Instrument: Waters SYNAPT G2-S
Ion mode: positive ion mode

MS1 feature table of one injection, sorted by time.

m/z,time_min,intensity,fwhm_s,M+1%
669.617,17.11,5.9e2,81,-
804.664,17.11,5.9e2,42,-
277.188,17.11,5.0e2,37,-
282.204,17.11,4.4e2,29,-
720.517,17.11,3.7e2,34,-
677.642,17.11,3.5e2,32,-
831.671,17.19,1.4e3,32,-
297.217,17.19,1.2e3,267,-
195.121,17.19,8.8e2,20,-
175.133,17.19,7.5e2,230,-
262.181,17.19,6.0e2,98,-
371.103,17.19,5.9e2,29,-
837.613,17.19,5.5e2,57,-
407.334,17.19,5.5e2,42,-
811.587,17.19,5.3e2,34,-
202.181,17.19,5.2e2,29,-
789.596,17.19,4.5e2,53,-
149.024,17.25,1.5e3,266,-
816.644,17.25,1.3e3,44,-
608.386,17.25,1.0e3,144,-
226.144,17.25,9.1e2,149,-
817.675,17.25,8.1e2,81,-
813.618,17.25,8.0e2,49,67
753.237,17.25,7.1e2,451,-
365.276,17.25,6.6e2,159,-
761.589,17.25,6.6e2,86,-
311.268,17.25,5.7e2,37,-
672.527,17.25,5.5e2,20,-
411.372,17.25,5.1e2,37,-
264.197,17.25,4.9e2,58,-
349.185,17.25,4.7e2,78,-
728.587,17.25,3.9e2,29,-
614.179,17.31,2.2e3,198,31
523.471,17.31,1.1e3,111,-
283.263,17.31,1.0e3,209,-
239.149,17.31,9.6e2,110,-
644.494,17.31,6.7e2,135,-
459.282,17.31,6.1e2,41,-
584.469,17.31,6.0e2,127,-
212.201,17.31,4.7e2,41,-
323.196,17.39,1.3e3,230,-
495.263,17.39,9.1e2,123,-
640.585,17.39,8.4e2,271,-
707.134,17.39,6.4e2,78,-
717.517,17.39,6.2e2,44,-
103.076,17.39,5.8e2,270,-
441.317,17.39,5.0e2,50,-
688.198,17.45,5.1e3,267,-
308.185,17.45,3.9e3,230,-
307.201,17.45,1.3e3,127,-
710.202,17.45,1.3e3,205,-
845.706,17.45,1.2e3,54,-
515.542,17.45,1.0e3,61,-
506.104,17.45,6.8e2,32,-
382.255,17.45,6.8e2,119,-
235.180,17.45,5.6e2,57,-
570.595,17.45,5.6e2,71,-
225.160,17.45,4.9e2,36,-
628.497,17.45,4.9e2,62,-
343.992,17.45,4.7e2,46,-
793.669,17.45,4.6e2,36,-
209.031,17.45,4.2e2,41,-
370.386,17.45,4.0e2,37,-
538.161,17.53,2.5e3,205,-
237.196,17.53,1.8e3,189,-
723.517,17.53,1.1e3,61,-
195.157,17.53,1.1e3,316,-
764.214,17.53,9.7e2,169,-
327.077,17.53,8.6e2,78,-
751.523,17.53,7.5e2,127,-
251.047,17.53,7.2e2,213,-
270.315,17.53,6.0e2,218,-
251.177,17.53,5.4e2,17,-
299.161,17.53,5.2e2,25,-
839.661,17.53,4.9e2,37,-
364.317,17.53,4.3e2,37,-
846.685,17.53,4.3e2,32,-
308.230,17.53,4.1e2,24,-
162.093,17.53,3.9e2,20,-
489.289,17.53,3.8e2,24,-
133.086,17.59,1.9e3,205,-
380.294,17.59,9.6e2,198,-
181.134,17.59,7.8e2,238,-
256.263,17.59,7.6e2,149,-
223.083,17.59,5.3e2,41,-
835.582,17.59,5.2e2,54,-
181.158,17.59,4.9e2,66,-
415.253,17.67,1.2e3,188,-
788.610,17.67,1.0e3,44,-
750.530,17.67,8.5e2,29,-
839.624,17.67,6.6e2,156,-
391.341,17.67,5.1e2,46,-
284.024,17.67,4.7e2,29,-
765.669,17.67,3.8e2,29,-
296.294,17.72,1.7e3,299,-
556.441,17.72,1.0e3,247,-
166.159,17.72,8.8e2,176,-
787.619,17.72,7.9e2,29,-
281.186,17.72,7.3e2,135,-
208.034,17.72,6.1e2,57,-
211.178,17.72,5.6e2,44,-
765.216,17.72,5.1e2,37,-
324.201,17.72,4.8e2,127,-
164.107,17.72,4.4e2,44,-
681.493,17.72,4.3e2,29,-
780.702,17.72,4.3e2,32,-
369.350,17.72,4.3e2,115,-
149.045,17.72,4.2e2,57,-
167.118,17.72,4.2e2,49,-
417.034,17.78,1.2e3,132,-
786.599,17.78,1.2e3,169,-
841.673,17.78,8.3e2,69,-
459.469,17.78,8.1e2,25,-
318.279,17.78,6.5e2,172,-
325.328,17.78,6.3e2,130,-
823.753,17.78,5.9e2,98,-
279.207,17.78,5.8e2,91,-
282.207,17.78,5.3e2,25,-
579.528,17.78,4.8e2,57,-
327.200,17.87,2.2e3,210,-
371.227,17.87,1.6e3,259,-
277.188,17.87,7.3e2,22,-
690.194,17.87,7.0e2,168,-
236.165,17.87,6.8e2,98,-
789.620,17.87,6.5e2,24,-
835.595,17.87,6.1e2,149,-
193.170,17.87,5.9e2,61,-
703.509,17.87,5.4e2,44,-
563.070,17.87,5.2e2,20,-
268.996,17.87,5.0e2,111,-
272.258,17.87,4.0e2,53,-
283.175,17.92,1.4e3,201,-
210.185,17.92,1.1e3,172,-
564.351,17.92,9.2e2,78,-
222.085,17.92,7.8e2,140,-
407.334,17.92,7.2e2,83,-
803.636,17.92,6.7e2,95,-
428.373,17.92,6.3e2,103,-
740.461,17.92,6.0e2,291,-
809.738,17.92,5.9e2,61,-
760.565,17.92,5.3e2,78,-
437.313,17.92,5.1e2,49,-
119.087,17.92,4.1e2,32,-
837.601,17.92,3.7e2,29,-
664.454,18.00,2.6e3,193,30
206.117,18.00,1.2e3,245,-
520.333,18.00,1.1e3,209,-
228.102,18.00,1.0e3,54,-
815.627,18.00,6.6e2,41,-
546.398,18.00,6.2e2,32,-
477.305,18.00,6.1e2,44,-
842.674,18.00,5.9e2,20,-
250.191,18.00,5.6e2,49,-
147.066,18.00,4.5e2,24,-
797.739,18.00,4.4e2,25,-
170.136,18.06,1.2e3,140,-
311.205,18.06,9.4e2,123,-
283.261,18.06,7.4e2,20,-
838.240,18.06,6.3e2,20,-
202.180,18.06,6.2e2,91,-
758.566,18.06,5.4e2,74,-
436.356,18.06,5.2e2,98,-
125.071,18.15,1.8e3,226,-
476.304,18.15,9.4e2,279,-
564.358,18.15,8.6e2,230,-
280.191,18.15,7.4e2,319,-
831.670,18.15,5.7e2,46,-
271.152,18.15,5.6e2,37,-
180.102,18.15,5.4e2,172,-
226.217,18.15,5.2e2,37,-
262.180,18.15,5.0e2,140,-
828.514,18.15,4.6e2,34,-
413.268,18.15,4.3e2,66,-
311.270,18.15,3.7e2,29,-
459.274,18.20,1.0e3,99,-
341.352,18.20,9.1e2,159,-
298.349,18.20,5.9e2,29,-
239.178,18.20,5.2e2,29,-
711.203,18.20,4.4e2,16,-
832.638,18.20,4.2e2,37,-
328.209,18.26,7.6e2,345,-
235.182,18.26,6.7e2,50,-
688.519,18.26,5.4e2,98,-
230.141,18.26,4.9e2,37,-
177.112,18.34,1.5e3,198,-
309.218,18.34,1.4e3,111,-
538.171,18.34,1.1e3,46,-
178.123,18.34,9.3e2,419,-
603.528,18.34,8.6e2,66,-
468.387,18.34,7.2e2,135,-
834.749,18.34,5.3e2,65,-
820.729,18.34,5.2e2,37,-
628.498,18.34,5.1e2,74,-
796.728,18.34,5.1e2,32,-
465.347,18.34,5.1e2,46,-
292.191,18.34,4.3e2,71,-
521.133,18.34,4.0e2,41,-
164.107,18.34,3.7e2,29,-
781.142,18.40,1.2e3,49,-
158.154,18.40,7.1e2,235,-
